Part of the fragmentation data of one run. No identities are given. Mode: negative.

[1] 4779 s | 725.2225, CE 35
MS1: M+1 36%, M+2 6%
487.3655 2.5 / 517.2462 6.9 / 518.2156 3.1 / 531.2351 100.0 / 532.2425 32.1 / 549.2092 4.7

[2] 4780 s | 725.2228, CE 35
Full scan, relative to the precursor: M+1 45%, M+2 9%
517.3502 5.6 / 531.2595 100.0 / 549.2150 4.3

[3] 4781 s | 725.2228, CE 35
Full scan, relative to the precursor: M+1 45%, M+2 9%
517.2874 10.0 / 531.2585 100.0 / 532.3451 32.1 / 549.2010 4.0 / 550.3214 2.8

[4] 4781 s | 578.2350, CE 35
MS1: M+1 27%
271.8888 18.7 / 290.9589 14.1 / 359.0867 14.5 / 397.2009 40.3 / 476.6893 100.0 / 491.0839 25.7 / 500.0757 26.2 / 515.2751 35.7 / 532.5305 56.1 / 533.5110 18.2 / 559.4727 24.9 / 560.3969 38.9 / 561.4554 35.8 / 563.0551 20.7

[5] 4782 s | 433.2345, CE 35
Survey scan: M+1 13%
153.0199 6.1 / 206.2388 5.5 / 233.1241 6.2 / 236.9841 7.0 / 264.1330 3.6 / 306.3716 7.2 / 331.2856 3.4 / 357.3090 31.0 / 358.2798 13.1 / 371.2209 7.7 / 387.1263 6.3 / 389.4125 100.0 / 401.3200 27.4 / 415.2740 20.9

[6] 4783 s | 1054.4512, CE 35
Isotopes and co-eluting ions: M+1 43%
452.2080 14.6 / 486.0967 6.8 / 504.3008 18.5 / 538.2479 47.8 / 744.2416 7.9 / 752.2786 23.7 / 778.2654 12.0 / 796.4099 100.0 / 847.7837 3.6 / 901.9355 4.3 / 977.5300 6.8 / 992.6055 3.7 / 1010.6732 3.5 / 1020.6194 6.6

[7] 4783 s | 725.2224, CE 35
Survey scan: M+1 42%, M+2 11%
369.1292 2.1 / 517.2590 9.6 / 518.2438 2.9 / 531.2631 100.0 / 532.3298 30.5 / 549.2719 5.6

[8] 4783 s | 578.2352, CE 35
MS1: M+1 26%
237.9698 35.8 / 268.8849 19.0 / 296.2248 23.1 / 397.4375 100.0 / 477.2281 28.7 / 500.5834 19.3 / 519.4598 60.9 / 528.2051 23.6 / 530.3854 26.9 / 532.1536 33.0 / 534.2163 52.7 / 540.3840 25.5 / 545.3771 22.7 / 546.3148 28.1

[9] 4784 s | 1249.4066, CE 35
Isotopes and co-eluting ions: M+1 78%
503.2784 9.3 / 625.2773 33.0 / 817.0671 7.9 / 923.3613 5.3 / 937.3489 47.4 / 938.3562 18.2 / 947.3241 7.8 / 965.2847 6.4 / 1085.3452 21.2 / 1086.4503 9.5 / 1111.3760 100.0 / 1112.4431 13.4 / 1129.2173 70.3 / 1130.2952 43.6

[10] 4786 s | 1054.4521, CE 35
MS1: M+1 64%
429.2693 4.3 / 504.2805 10.3 / 538.3047 45.3 / 656.5406 4.3 / 700.4435 4.6 / 726.6730 4.3 / 734.6311 10.4 / 752.4022 19.7 / 778.2776 6.4 / 796.4250 100.0 / 916.5980 4.2 / 993.0438 5.6 / 1010.5302 3.5 / 1036.4482 12.6

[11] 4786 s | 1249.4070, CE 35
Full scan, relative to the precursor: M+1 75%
503.2151 5.6 / 625.2200 29.9 / 626.3679 7.5 / 774.5106 4.7 / 937.2292 31.5 / 938.3529 15.4 / 965.3041 5.8 / 1085.3318 15.4 / 1086.4438 9.2 / 1111.3489 100.0 / 1112.2429 16.4 / 1129.1475 46.1 / 1130.2843 34.5 / 1181.0295 5.2

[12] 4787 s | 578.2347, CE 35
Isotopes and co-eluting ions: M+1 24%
196.2262 26.5 / 236.1951 23.4 / 268.0728 24.9 / 314.2916 20.5 / 397.3129 57.0 / 476.3497 91.0 / 491.4885 33.0 / 515.0867 76.7 / 533.3012 25.3 / 534.1972 100.0 / 540.2458 43.5 / 541.4786 32.8 / 559.9761 44.5 / 561.0530 49.7

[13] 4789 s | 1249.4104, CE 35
625.2842 5.7 / 773.3118 3.2 / 787.2203 2.2 / 816.7283 2.5 / 937.2551 8.7 / 938.2909 6.4 / 965.0623 2.6 / 991.3003 6.1 / 1085.4210 4.5 / 1111.3774 100.0 / 1112.5114 5.5 / 1129.2620 27.7 / 1130.3842 10.5 / 1180.6653 2.9

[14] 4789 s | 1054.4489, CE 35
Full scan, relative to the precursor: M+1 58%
341.2687 5.6 / 470.7225 10.5 / 486.5583 11.5 / 504.3854 13.9 / 520.3115 5.4 / 538.2075 100.0 / 609.5625 4.8 / 668.1821 24.8 / 751.6383 14.6 / 778.1816 15.5 / 796.3741 79.3 / 838.5710 23.3 / 993.4236 17.4 / 1032.1199 8.3

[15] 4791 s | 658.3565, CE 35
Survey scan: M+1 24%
198.7614 58.0 / 319.2957 42.4 / 412.0082 36.3 / 476.3249 100.0 / 528.8716 44.7 / 531.2973 47.9 / 597.2570 35.0 / 611.5173 58.2 / 612.4301 62.1 / 614.2739 78.1 / 620.6140 38.4 / 636.6552 48.3 / 639.5007 26.3 / 644.3142 26.7

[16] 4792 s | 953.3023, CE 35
306.0948 7.5 / 503.3151 3.3 / 771.3332 2.4 / 789.3220 24.7 / 799.7573 2.5 / 814.4500 16.0 / 815.4193 40.0 / 832.6285 11.9 / 833.3148 100.0 / 908.9244 5.1 / 909.5933 2.4

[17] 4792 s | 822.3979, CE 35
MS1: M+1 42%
254.0965 28.9 / 272.2546 31.9 / 306.1539 14.1 / 341.1986 14.3 / 382.2386 14.5 / 466.2956 14.9 / 521.3782 28.3 / 549.2788 18.8 / 647.4482 14.8 / 693.5020 23.5 / 760.5483 22.4 / 776.7220 21.5 / 778.5536 15.0 / 804.3897 100.0

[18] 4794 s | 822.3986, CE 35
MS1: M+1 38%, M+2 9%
254.1592 20.4 / 272.2108 78.4 / 306.2250 29.7 / 396.2213 20.3 / 471.5601 46.0 / 503.4825 66.7 / 521.4405 32.7 / 549.4111 42.0 / 588.3607 26.0 / 640.2045 21.2 / 665.5618 63.5 / 683.3959 24.3 / 803.4184 24.3 / 804.5884 100.0

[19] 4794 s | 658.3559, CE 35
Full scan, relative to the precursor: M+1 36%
314.2963 22.0 / 418.7314 11.6 / 426.4141 12.7 / 476.4051 47.5 / 498.3925 27.5 / 502.5829 40.3 / 531.2297 32.9 / 540.2814 11.5 / 596.4567 28.1 / 612.4778 100.0 / 614.4935 60.3 / 622.4054 59.4 / 636.2827 32.1 / 640.4435 20.1

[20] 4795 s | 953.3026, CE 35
306.1033 4.8 / 503.1931 3.0 / 787.4334 3.1 / 789.3171 28.3 / 814.2537 3.0 / 815.3600 40.0 / 833.2683 100.0 / 909.4474 5.3 / 934.5370 3.6

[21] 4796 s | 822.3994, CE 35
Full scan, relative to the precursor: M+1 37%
254.1961 31.9 / 272.1721 17.6 / 288.0702 43.5 / 306.2406 34.4 / 503.4142 21.8 / 515.4134 18.3 / 521.3452 41.7 / 549.4734 28.2 / 693.5906 32.4 / 726.5234 27.2 / 768.9944 30.4 / 776.4955 25.1 / 778.4415 51.1 / 804.3707 100.0

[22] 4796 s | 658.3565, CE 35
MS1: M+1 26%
293.3091 40.4 / 296.3058 36.0 / 314.6599 38.0 / 423.9119 43.8 / 531.0596 42.9 / 538.4042 67.0 / 549.0162 48.3 / 574.3972 73.3 / 576.0530 65.2 / 612.4156 100.0 / 614.4708 42.0 / 620.1816 50.7 / 640.4022 61.9 / 642.8882 38.2

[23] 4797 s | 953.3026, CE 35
306.1907 2.7 / 789.3585 26.6 / 800.2919 3.6 / 815.2056 24.7 / 833.2101 100.0 / 909.3619 2.9

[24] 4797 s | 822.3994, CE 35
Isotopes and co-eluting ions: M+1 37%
254.0999 83.1 / 272.1804 84.8 / 468.9092 29.5 / 504.1653 47.0 / 521.4858 30.6 / 617.4811 22.5 / 745.5911 28.1 / 760.5542 28.8 / 777.1060 65.0 / 778.5311 22.4 / 779.5729 21.2 / 787.5313 22.5 / 804.4570 100.0 / 805.3949 77.7

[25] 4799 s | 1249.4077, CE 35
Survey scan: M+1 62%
787.4430 15.5 / 936.8754 25.0 / 937.5879 22.6 / 991.4183 26.3 / 1057.4802 20.2 / 1083.4294 18.8 / 1084.3961 27.5 / 1085.4181 54.0 / 1100.3002 44.5 / 1109.2026 18.9 / 1110.3704 100.0 / 1111.4993 94.3 / 1129.2661 49.6 / 1204.7668 15.8

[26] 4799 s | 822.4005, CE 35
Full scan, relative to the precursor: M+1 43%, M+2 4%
254.1755 96.4 / 262.2738 56.1 / 272.1299 39.6 / 288.1659 32.0 / 477.3578 30.1 / 482.2488 27.4 / 521.6071 26.4 / 522.5441 48.8 / 558.3307 32.2 / 625.6921 37.8 / 777.1721 42.4 / 779.4691 41.5 / 804.4500 96.3 / 805.3417 100.0

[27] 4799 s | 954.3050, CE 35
279.3063 5.9 / 306.2567 3.7 / 476.3214 60.5 / 787.2805 2.7 / 789.3351 17.7 / 790.4423 17.2 / 815.2349 13.6 / 816.3365 10.9 / 833.1856 100.0 / 834.3212 57.3 / 909.4634 4.6

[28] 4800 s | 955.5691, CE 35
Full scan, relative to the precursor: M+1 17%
499.2050 4.2 / 791.4847 8.5 / 793.4810 4.0 / 803.1089 16.9 / 816.4311 15.1 / 817.3818 20.1 / 833.7331 7.8 / 834.3882 15.1 / 835.2375 100.0 / 841.5458 5.6 / 859.5581 7.9 / 865.8908 4.0 / 911.2415 3.9 / 937.3159 4.3

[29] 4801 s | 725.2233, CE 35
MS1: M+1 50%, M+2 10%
241.1079 2.5 / 469.3173 2.1 / 487.1199 2.3 / 517.3790 8.8 / 531.3271 100.0 / 549.3406 4.7 / 553.4474 8.0

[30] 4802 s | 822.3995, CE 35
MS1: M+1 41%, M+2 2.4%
254.1100 42.2 / 272.1718 42.6 / 288.0868 30.7 / 440.4210 38.6 / 503.8235 40.3 / 515.4400 44.9 / 527.7051 27.3 / 568.2626 45.4 / 760.8113 28.4 / 776.6387 44.8 / 777.3784 35.0 / 778.3251 29.2 / 804.3141 68.0 / 805.4108 100.0

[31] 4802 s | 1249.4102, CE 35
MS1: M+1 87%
787.1987 16.4 / 815.0505 16.9 / 937.1025 30.9 / 947.3159 34.2 / 1056.3625 12.5 / 1083.3895 19.9 / 1084.4911 15.9 / 1085.4196 44.8 / 1100.3823 38.2 / 1109.6819 27.2 / 1110.5275 100.0 / 1111.4503 77.2 / 1128.4351 16.4 / 1129.5546 73.8

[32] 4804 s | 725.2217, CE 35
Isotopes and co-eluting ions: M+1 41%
241.2054 2.1 / 297.2057 2.4 / 369.0269 2.5 / 391.3450 5.1 / 447.3796 2.6 / 517.3882 7.5 / 531.2785 100.0 / 549.3169 2.1 / 553.4062 8.8 / 678.4096 3.7

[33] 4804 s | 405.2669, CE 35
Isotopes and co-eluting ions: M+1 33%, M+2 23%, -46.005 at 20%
329.3701 4.1 / 341.4120 19.8 / 355.3443 3.6 / 359.2914 100.0 / 361.3514 3.1 / 373.2649 17.4 / 387.3208 23.4 / 389.2678 3.9

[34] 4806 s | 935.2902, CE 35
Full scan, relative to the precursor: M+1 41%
535.1664 8.4 / 579.3051 26.7 / 607.2050 10.7 / 623.3350 20.9 / 651.2480 16.8 / 677.3384 38.9 / 743.2480 85.7 / 754.4531 8.2 / 771.2657 100.0 / 787.2665 71.2 / 797.2945 72.9 / 815.3564 34.6 / 866.9900 10.9 / 891.4662 10.8

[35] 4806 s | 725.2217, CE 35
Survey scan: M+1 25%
241.1355 6.9 / 325.2804 2.5 / 369.1465 2.6 / 391.2676 5.9 / 447.3179 3.0 / 469.1822 2.8 / 487.4937 5.3 / 517.3417 7.6 / 531.2620 100.0 / 549.3813 9.3 / 553.2891 26.1 / 571.3848 4.9 / 596.5748 2.4 / 681.4142 2.5

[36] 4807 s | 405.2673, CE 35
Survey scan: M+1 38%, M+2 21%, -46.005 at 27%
164.8709 2.8 / 329.2828 7.6 / 341.3315 22.1 / 344.6626 2.4 / 355.4393 5.7 / 359.2326 100.0 / 361.3986 6.2 / 373.3029 23.3 / 387.4712 27.1

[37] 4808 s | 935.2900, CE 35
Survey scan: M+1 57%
564.1830 11.7 / 579.2867 50.4 / 623.3568 28.2 / 651.1373 15.5 / 667.2822 8.1 / 676.1590 7.9 / 677.2499 37.7 / 743.3007 81.0 / 771.3560 100.0 / 786.5219 8.5 / 787.3100 68.0 / 797.2889 48.5 / 815.3228 15.2 / 890.9012 9.7

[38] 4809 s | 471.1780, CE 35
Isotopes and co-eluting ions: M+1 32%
174.9550 100.0 / 291.2717 4.3 / 303.3056 2.3 / 331.2811 2.3 / 375.1316 3.8 / 425.2652 10.0 / 427.1913 5.8 / 435.1743 16.2 / 439.3656 4.3 / 452.4716 6.6 / 453.7894 3.3 / 456.3521 3.2

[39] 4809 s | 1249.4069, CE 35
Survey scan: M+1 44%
773.4342 15.1 / 799.4120 28.5 / 935.0863 21.9 / 937.4685 81.0 / 965.1917 26.2 / 991.4279 42.7 / 1057.2568 27.5 / 1084.7444 29.9 / 1085.4939 79.2 / 1101.3350 18.2 / 1110.2861 77.2 / 1111.3326 100.0 / 1129.2551 72.1 / 1179.9915 22.5

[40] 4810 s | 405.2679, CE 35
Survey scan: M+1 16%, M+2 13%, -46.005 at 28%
259.2640 2.6 / 329.2720 6.0 / 341.4070 25.1 / 359.2242 100.0 / 361.2946 3.7 / 373.3188 14.5 / 387.3629 31.9 / 390.3797 3.2

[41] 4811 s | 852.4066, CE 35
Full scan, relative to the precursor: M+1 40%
306.3123 56.6 / 563.2421 20.3 / 690.9142 31.9 / 722.9286 23.9 / 767.8365 21.8 / 778.0995 17.3 / 787.9306 18.9 / 790.1755 35.6 / 806.4565 56.4 / 807.4702 24.7 / 808.5599 50.3 / 809.6313 34.3 / 816.3615 100.0 / 831.7674 17.3

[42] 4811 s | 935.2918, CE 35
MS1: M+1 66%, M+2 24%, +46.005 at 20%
579.3509 43.8 / 607.3892 8.0 / 623.2476 9.3 / 633.2704 6.1 / 651.5349 10.8 / 677.2328 29.5 / 699.5261 8.2 / 743.2690 43.4 / 771.4448 83.2 / 786.1675 6.4 / 787.3596 100.0 / 797.3703 48.9 / 815.1778 21.0 / 902.9863 6.3

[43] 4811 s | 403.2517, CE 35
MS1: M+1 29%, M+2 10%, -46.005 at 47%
287.3029 4.3 / 328.3835 19.2 / 339.3745 52.6 / 341.2426 3.9 / 342.8705 4.9 / 357.2050 100.0 / 359.2485 16.6 / 371.2851 56.6 / 373.2384 6.3 / 383.0298 3.9 / 384.8019 6.6 / 385.4654 21.4 / 387.7995 28.9 / 388.9273 6.0

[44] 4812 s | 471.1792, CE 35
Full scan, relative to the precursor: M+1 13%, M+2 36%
175.0033 100.0 / 207.1466 2.3 / 325.2806 2.4 / 343.1355 2.2 / 386.9721 6.8 / 409.0434 8.6 / 425.0753 17.1 / 426.3090 3.5 / 427.2111 6.3 / 434.2818 2.6 / 435.3831 4.9 / 452.5323 3.8 / 453.4197 5.7 / 456.3985 2.8

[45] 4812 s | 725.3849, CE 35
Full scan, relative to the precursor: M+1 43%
223.1039 3.0 / 241.1333 4.8 / 255.2701 12.3 / 379.4209 4.1 / 391.1896 15.0 / 487.3762 3.3 / 517.2310 2.7 / 531.2812 100.0 / 549.3270 4.3 / 553.3679 26.0 / 571.4149 15.9 / 672.5921 4.0 / 681.3088 6.0 / 707.3772 4.3

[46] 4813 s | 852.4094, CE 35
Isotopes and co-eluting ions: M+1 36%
306.0897 84.1 / 429.0573 27.5 / 445.4283 33.8 / 475.4223 33.7 / 616.0737 31.7 / 675.0345 35.1 / 740.1096 26.8 / 741.9608 30.6 / 743.9922 76.3 / 756.3796 56.2 / 798.3188 44.3 / 805.6585 45.3 / 807.4208 100.0 / 808.4493 83.7

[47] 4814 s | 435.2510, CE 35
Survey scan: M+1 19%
207.0359 9.3 / 239.1277 21.8 / 308.2472 9.1 / 342.4186 10.5 / 359.3386 34.6 / 360.2861 35.7 / 375.4378 15.0 / 376.4161 6.5 / 385.3644 33.7 / 389.2575 5.7 / 391.3844 81.0 / 403.2440 100.0 / 417.2426 11.1 / 420.3916 4.6

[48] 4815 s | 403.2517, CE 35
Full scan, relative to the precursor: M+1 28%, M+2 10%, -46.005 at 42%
151.0673 5.6 / 250.3071 5.0 / 287.2562 7.7 / 328.1415 10.6 / 339.3584 57.3 / 357.2349 100.0 / 359.1386 36.4 / 370.7430 19.4 / 371.3741 90.0 / 373.2078 5.2 / 376.2072 6.7 / 385.2411 62.0 / 387.2718 16.1 / 388.2479 14.4

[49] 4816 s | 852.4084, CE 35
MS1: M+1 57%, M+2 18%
277.2993 8.8 / 306.1733 8.7 / 384.2157 18.0 / 519.7597 14.2 / 649.7111 12.3 / 675.9313 29.4 / 772.6954 15.1 / 795.8074 9.8 / 805.4570 26.2 / 806.7542 16.6 / 808.5631 49.6 / 809.4932 12.7 / 820.8760 9.1 / 834.3709 100.0

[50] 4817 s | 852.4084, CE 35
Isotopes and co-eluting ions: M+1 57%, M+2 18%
306.2609 100.0 / 307.1199 28.6 / 435.6745 20.8 / 546.8002 24.4 / 573.0467 23.9 / 689.3711 30.2 / 768.6240 33.6 / 791.0443 64.5 / 792.5063 26.5 / 806.4305 19.8 / 809.7847 53.2 / 810.7900 20.6 / 820.5640 34.5 / 835.4628 37.0

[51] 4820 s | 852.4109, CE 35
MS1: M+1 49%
306.2949 100.0 / 575.0921 31.0 / 595.3588 26.3 / 645.4453 21.7 / 664.3146 24.6 / 715.2817 25.1 / 730.6802 34.5 / 779.1198 25.5 / 790.9507 31.6 / 794.3584 23.8 / 804.5264 52.2 / 809.6381 59.6 / 821.4395 31.5 / 835.0378 70.8

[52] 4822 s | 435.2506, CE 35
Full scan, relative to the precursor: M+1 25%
207.1457 12.4 / 239.2569 14.3 / 275.2806 9.3 / 333.1519 7.9 / 342.4239 6.7 / 359.3099 16.6 / 360.3963 46.7 / 375.3580 16.2 / 385.3897 25.3 / 389.1593 5.5 / 391.3047 46.0 / 403.2702 100.0 / 416.7457 5.9 / 417.4308 13.8

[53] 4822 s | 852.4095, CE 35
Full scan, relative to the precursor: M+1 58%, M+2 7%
306.2207 100.0 / 425.3862 53.0 / 541.3621 29.6 / 678.5853 37.7 / 689.3713 35.3 / 723.9966 58.9 / 744.0074 72.8 / 761.0789 52.1 / 791.3388 33.7 / 793.7979 31.9 / 808.6699 90.9 / 809.4737 47.9 / 810.5908 29.5 / 835.5919 95.0

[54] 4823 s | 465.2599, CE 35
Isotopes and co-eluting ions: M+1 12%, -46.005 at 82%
174.9348 5.1 / 253.1380 9.6 / 267.2904 100.0 / 331.9764 4.0 / 377.8574 7.6 / 395.0590 6.2 / 401.8912 7.0 / 408.2506 3.3 / 419.3575 16.5 / 421.3789 25.6 / 433.2949 6.5 / 446.7440 7.3 / 447.3998 14.7 / 448.4044 12.8

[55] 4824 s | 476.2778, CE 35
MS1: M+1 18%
195.9593 2.2 / 279.3251 100.0

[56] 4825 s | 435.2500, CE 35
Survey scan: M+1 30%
207.1413 23.0 / 239.1341 14.9 / 308.3276 4.8 / 333.1569 6.6 / 342.3537 4.6 / 360.2640 41.7 / 373.3049 4.8 / 375.2240 16.0 / 376.2420 4.4 / 385.3504 24.4 / 389.1241 4.0 / 391.3850 39.6 / 403.2316 100.0 / 417.4856 12.6

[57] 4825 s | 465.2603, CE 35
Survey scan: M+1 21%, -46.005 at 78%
267.3323 100.0 / 287.1375 4.7 / 313.3910 3.2 / 370.0894 3.4 / 383.3530 5.2 / 387.2883 10.3 / 401.3429 3.8 / 403.3897 8.7 / 418.8619 9.6 / 419.5166 11.5 / 421.3020 39.5 / 429.3978 2.9 / 433.3086 5.8 / 447.3924 14.4

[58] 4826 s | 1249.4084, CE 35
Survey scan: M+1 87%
625.2563 10.8 / 937.3184 100.0 / 938.4250 46.7 / 947.3225 6.9 / 965.2395 9.3 / 991.3767 9.1 / 1057.3286 8.0 / 1058.3455 7.8 / 1085.3374 11.0 / 1086.2714 6.5 / 1111.2819 89.9 / 1112.4407 9.4 / 1129.2676 42.8 / 1130.3057 14.1

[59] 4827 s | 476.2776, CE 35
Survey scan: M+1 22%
279.2888 100.0

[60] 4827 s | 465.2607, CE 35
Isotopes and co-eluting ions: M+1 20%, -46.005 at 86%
267.2976 100.0 / 268.1997 48.4 / 301.3297 2.7 / 369.1756 2.7 / 370.0633 4.0 / 375.3982 3.8 / 377.9317 3.8 / 403.2033 4.9 / 411.2360 8.6 / 419.3287 9.2 / 421.3694 6.4 / 446.4468 5.2 / 447.4190 14.4 / 448.4798 7.2

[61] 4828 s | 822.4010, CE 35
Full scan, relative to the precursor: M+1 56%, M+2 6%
254.1296 53.8 / 272.0880 51.1 / 503.6110 54.8 / 530.4528 19.7 / 534.3470 22.6 / 545.4709 22.0 / 549.4957 40.1 / 606.3848 19.3 / 744.5120 28.8 / 760.1258 20.4 / 778.5503 37.8 / 786.5576 28.6 / 794.3747 49.7 / 804.1542 100.0

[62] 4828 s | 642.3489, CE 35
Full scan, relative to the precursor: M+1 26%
416.2275 20.1 / 462.4697 34.0 / 471.2247 28.3 / 476.4339 16.1 / 546.4282 36.5 / 550.5062 27.5 / 573.9096 25.9 / 577.9522 26.0 / 594.0065 32.2 / 596.0731 66.9 / 598.3741 75.6 / 601.8503 100.0 / 619.6998 30.7 / 623.9678 24.7

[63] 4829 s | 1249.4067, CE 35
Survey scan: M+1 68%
625.3395 10.2 / 773.2912 7.2 / 799.3478 5.1 / 817.2350 5.6 / 936.6949 8.6 / 937.4413 100.0 / 965.2233 4.8 / 991.3905 4.7 / 1057.3673 7.1 / 1085.4507 13.0 / 1110.4882 14.8 / 1111.5188 14.9 / 1128.7097 8.7 / 1129.3374 32.8

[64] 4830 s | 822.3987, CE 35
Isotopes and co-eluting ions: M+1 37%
254.1696 47.1 / 288.1721 51.8 / 306.1740 65.9 / 357.2845 24.5 / 399.2419 23.8 / 407.1452 22.5 / 512.0977 27.2 / 549.4995 70.7 / 567.4385 100.0 / 593.4125 31.1 / 603.3260 34.9 / 683.5598 34.5 / 778.3263 32.4 / 804.4155 57.6

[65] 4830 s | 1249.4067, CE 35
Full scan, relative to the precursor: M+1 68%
625.2150 18.0 / 817.2817 7.7 / 921.2701 5.9 / 937.2852 100.0 / 938.4556 44.9 / 991.2489 6.3 / 1057.2590 15.5 / 1058.3602 6.5 / 1085.3467 19.4 / 1086.2906 6.6 / 1111.3734 74.3 / 1112.3683 8.3 / 1129.2208 51.5 / 1130.3198 20.7

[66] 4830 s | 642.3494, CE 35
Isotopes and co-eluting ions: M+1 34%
373.1537 15.3 / 433.2620 15.3 / 498.3234 39.5 / 509.9479 15.2 / 513.1964 25.9 / 543.1665 15.4 / 550.4600 100.0 / 554.6597 49.8 / 558.3210 17.2 / 596.0647 20.1 / 599.1665 16.7 / 606.2227 29.6 / 611.1449 18.5 / 623.9557 46.5

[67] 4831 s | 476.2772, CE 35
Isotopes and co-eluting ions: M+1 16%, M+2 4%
279.3204 100.0 / 457.8133 2.8

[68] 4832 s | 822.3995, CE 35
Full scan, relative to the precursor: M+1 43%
254.2085 29.6 / 272.1034 38.2 / 306.0901 46.2 / 407.2841 12.3 / 503.5109 13.1 / 515.5237 12.1 / 521.4699 14.2 / 600.0930 16.2 / 632.6285 30.1 / 693.4133 17.1 / 758.3726 12.4 / 768.4982 12.1 / 778.5687 26.0 / 804.4725 100.0

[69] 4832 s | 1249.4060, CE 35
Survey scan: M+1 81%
503.3621 4.2 / 625.3322 12.3 / 745.0831 3.8 / 773.3298 6.5 / 817.3712 4.7 / 936.1117 5.4 / 937.3118 100.0 / 947.3398 4.6 / 991.4127 10.1 / 1057.3765 9.4 / 1085.5604 9.2 / 1110.5098 10.8 / 1111.4082 14.3 / 1129.1716 38.5

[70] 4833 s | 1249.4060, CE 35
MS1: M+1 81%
625.3808 8.4 / 773.3420 7.9 / 774.3068 5.5 / 817.3541 5.6 / 937.2628 100.0 / 938.2189 50.6 / 991.2688 6.6 / 1057.3649 10.9 / 1085.3245 12.3 / 1086.2849 7.2 / 1111.4055 51.1 / 1112.5120 6.3 / 1129.2614 40.1 / 1130.2456 19.7

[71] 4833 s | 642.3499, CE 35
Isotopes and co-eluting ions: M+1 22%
504.9111 45.6 / 506.5078 29.7 / 528.3290 30.6 / 533.7017 55.4 / 546.5390 44.0 / 554.4550 37.7 / 569.0721 26.1 / 596.2084 100.0 / 606.2928 29.6 / 622.3354 30.6 / 624.0416 74.9 / 624.6959 62.0 / 625.7188 37.8 / 639.5898 45.5

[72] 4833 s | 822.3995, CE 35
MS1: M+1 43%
254.0807 47.3 / 255.1158 21.1 / 272.1393 21.0 / 273.0661 21.8 / 341.0775 17.8 / 385.0139 39.1 / 500.3172 45.3 / 522.5890 27.7 / 629.2560 17.3 / 693.5624 15.5 / 763.2986 15.2 / 779.5254 33.3 / 804.9985 100.0 / 805.6210 48.9

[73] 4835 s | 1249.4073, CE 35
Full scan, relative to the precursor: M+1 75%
625.3044 10.7 / 773.3790 11.9 / 817.3042 8.4 / 919.2974 5.8 / 936.6434 20.9 / 937.3590 100.0 / 947.2999 7.5 / 965.1333 10.3 / 1057.4932 9.3 / 1085.3474 18.1 / 1110.5337 24.0 / 1111.5371 12.0 / 1128.6495 20.0 / 1129.3232 47.6

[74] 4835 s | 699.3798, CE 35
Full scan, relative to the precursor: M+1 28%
271.2374 2.3 / 272.1927 2.6 / 273.2425 4.7 / 305.1556 2.5 / 341.1696 3.0 / 393.2108 3.5 / 397.0768 5.0 / 484.5694 2.6 / 553.2162 4.1 / 567.3525 2.5 / 595.4296 2.9 / 631.5506 9.3 / 653.2833 100.0 / 663.4185 2.6

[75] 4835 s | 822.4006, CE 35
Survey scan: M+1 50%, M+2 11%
253.9854 90.4 / 272.0808 88.9 / 306.1190 70.4 / 335.3838 88.0 / 341.1691 100.0 / 385.3487 83.6 / 407.0099 76.6 / 670.5330 67.3 / 764.3953 62.1 / 778.4243 90.2 / 779.6222 66.7 / 804.3007 97.7 / 804.9286 65.4 / 805.6646 70.6

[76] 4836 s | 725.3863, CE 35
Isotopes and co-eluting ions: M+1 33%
223.0592 12.1 / 240.9124 25.7 / 255.2761 35.6 / 297.1214 19.7 / 307.2405 9.7 / 391.3604 54.2 / 429.0260 5.1 / 447.3994 5.5 / 531.3337 41.8 / 549.4920 4.4 / 553.4741 100.0 / 656.7046 5.9 / 681.3565 9.3 / 707.3906 9.9

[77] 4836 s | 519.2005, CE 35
193.0484 100.0 / 206.9893 2.4 / 311.0063 2.6 / 435.1182 3.0 / 456.4001 3.0 / 473.3258 5.3 / 475.4824 2.4 / 483.2822 7.3 / 487.3564 2.5 / 489.2387 3.0 / 500.4333 5.1 / 501.3354 23.3 / 502.4025 2.7 / 504.3293 15.6

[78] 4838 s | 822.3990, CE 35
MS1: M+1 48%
254.1768 39.6 / 272.1669 45.0 / 288.0783 31.3 / 289.2858 30.1 / 385.1716 62.9 / 467.3015 30.8 / 549.3937 43.9 / 567.3386 31.5 / 628.9631 31.2 / 694.0520 40.3 / 761.6509 37.3 / 778.7712 34.0 / 804.4855 57.6 / 805.5573 100.0

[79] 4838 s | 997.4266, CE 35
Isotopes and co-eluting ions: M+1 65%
378.0451 6.1 / 384.8247 5.7 / 403.2444 26.1 / 447.2140 16.8 / 481.4043 15.3 / 553.7827 5.9 / 581.2167 5.6 / 671.8017 8.4 / 739.2924 100.0 / 791.4005 5.7 / 849.1331 6.5 / 881.6753 9.4 / 900.6053 9.5 / 950.1189 13.4

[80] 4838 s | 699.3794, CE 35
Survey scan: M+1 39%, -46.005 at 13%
272.3084 7.2 / 342.1644 4.7 / 439.6562 4.5 / 442.3281 7.6 / 474.6750 3.8 / 520.5043 3.4 / 538.4652 2.8 / 559.1043 3.6 / 573.6799 4.0 / 632.5872 5.7 / 653.6492 26.6 / 654.4103 100.0 / 672.4764 4.7 / 682.1668 4.7

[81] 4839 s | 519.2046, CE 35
175.0980 4.9 / 193.0452 100.0 / 206.9805 4.8 / 311.3608 4.9 / 378.7474 3.7 / 456.3239 4.1 / 457.3304 7.9 / 473.3884 6.2 / 483.3099 5.4 / 489.4099 6.8 / 500.3046 5.1 / 501.3706 31.7 / 503.7432 7.8 / 504.4705 17.4

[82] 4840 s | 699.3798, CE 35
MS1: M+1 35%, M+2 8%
397.2869 7.9 / 561.4246 2.3 / 640.5639 2.5 / 653.2347 100.0

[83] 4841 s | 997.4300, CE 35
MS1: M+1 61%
351.0302 4.2 / 403.2992 18.2 / 429.2921 3.8 / 447.3068 6.6 / 481.2573 30.1 / 695.5063 6.0 / 705.6409 3.8 / 721.5316 3.6 / 739.3173 100.0 / 835.6140 4.4 / 934.0321 4.9 / 952.3409 4.4 / 979.4424 5.2 / 981.8339 9.6

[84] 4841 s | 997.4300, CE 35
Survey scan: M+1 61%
481.1591 27.1 / 482.2371 15.6 / 531.4764 20.0 / 640.8884 9.8 / 691.4059 9.0 / 695.2694 22.9 / 723.6106 8.8 / 739.2187 46.3 / 740.1669 100.0 / 826.3439 8.5 / 949.4846 8.8 / 950.5945 11.0 / 962.3589 10.6 / 980.1523 8.8

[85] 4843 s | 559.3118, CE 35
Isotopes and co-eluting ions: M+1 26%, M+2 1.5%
253.1415 18.3 / 277.3010 78.8 / 497.5054 2.4 / 513.1712 100.0

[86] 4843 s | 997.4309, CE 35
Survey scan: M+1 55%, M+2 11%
385.2692 4.0 / 403.1726 6.6 / 447.1627 4.0 / 481.2770 42.8 / 489.5353 4.7 / 511.0759 13.4 / 568.4140 4.2 / 679.5996 4.8 / 739.4340 100.0 / 850.4323 3.9 / 929.3214 11.5 / 933.7020 3.4 / 970.0559 4.4 / 988.8214 4.7

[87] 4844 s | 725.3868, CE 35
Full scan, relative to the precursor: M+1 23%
223.2018 5.9 / 240.9833 29.5 / 268.1300 7.2 / 391.3394 54.6 / 469.3114 25.2 / 531.1894 44.8 / 553.4288 100.0 / 571.3958 32.8 / 640.8480 7.6 / 671.2361 5.5 / 695.5128 6.0 / 701.2565 6.1 / 702.0169 9.8 / 707.3821 10.5

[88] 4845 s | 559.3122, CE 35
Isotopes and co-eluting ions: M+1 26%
253.1465 15.2 / 351.2198 3.0 / 457.9136 5.5 / 485.4166 3.7 / 513.1862 100.0 / 515.5150 2.5 / 517.2710 2.4 / 523.2897 7.7 / 541.1478 5.8 / 556.8738 4.4

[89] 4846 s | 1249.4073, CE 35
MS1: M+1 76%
625.2981 13.3 / 626.1660 14.8 / 774.3232 9.6 / 818.2841 10.9 / 937.3676 32.7 / 938.3298 100.0 / 939.4034 27.8 / 992.4554 8.5 / 1058.2329 16.0 / 1086.3441 19.0 / 1112.4292 14.7 / 1129.2556 15.7 / 1130.2930 96.4 / 1131.2847 24.0

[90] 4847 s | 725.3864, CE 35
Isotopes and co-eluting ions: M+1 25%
241.1218 30.9 / 255.2444 51.8 / 297.0842 18.3 / 391.3677 59.6 / 403.2527 8.6 / 469.1418 18.7 / 517.4189 13.9 / 531.2654 32.2 / 553.4337 100.0 / 571.3073 22.7 / 650.9409 7.4 / 679.3869 20.8 / 681.9595 11.9 / 707.6697 20.8

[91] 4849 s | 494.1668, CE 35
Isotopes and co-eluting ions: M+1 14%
174.8695 21.5 / 327.1630 100.0 / 343.1918 21.8 / 362.3329 12.7 / 371.2713 14.3 / 387.3415 45.8 / 431.1789 26.1 / 448.1194 17.4 / 450.3269 15.3 / 456.3454 47.5 / 458.4363 21.6 / 462.1488 38.2 / 475.9380 11.9 / 479.2998 18.6

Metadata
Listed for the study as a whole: Petroselinum crispum, blank sample
Mass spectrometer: LTQ-FT (Thermo Fisher Scientific)
This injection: cultivar: Paramount; organism: Petroselinum crispum; tissue: root; treatment: cultivation shelf grown
Data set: LC-MS analysis of parsley
Repository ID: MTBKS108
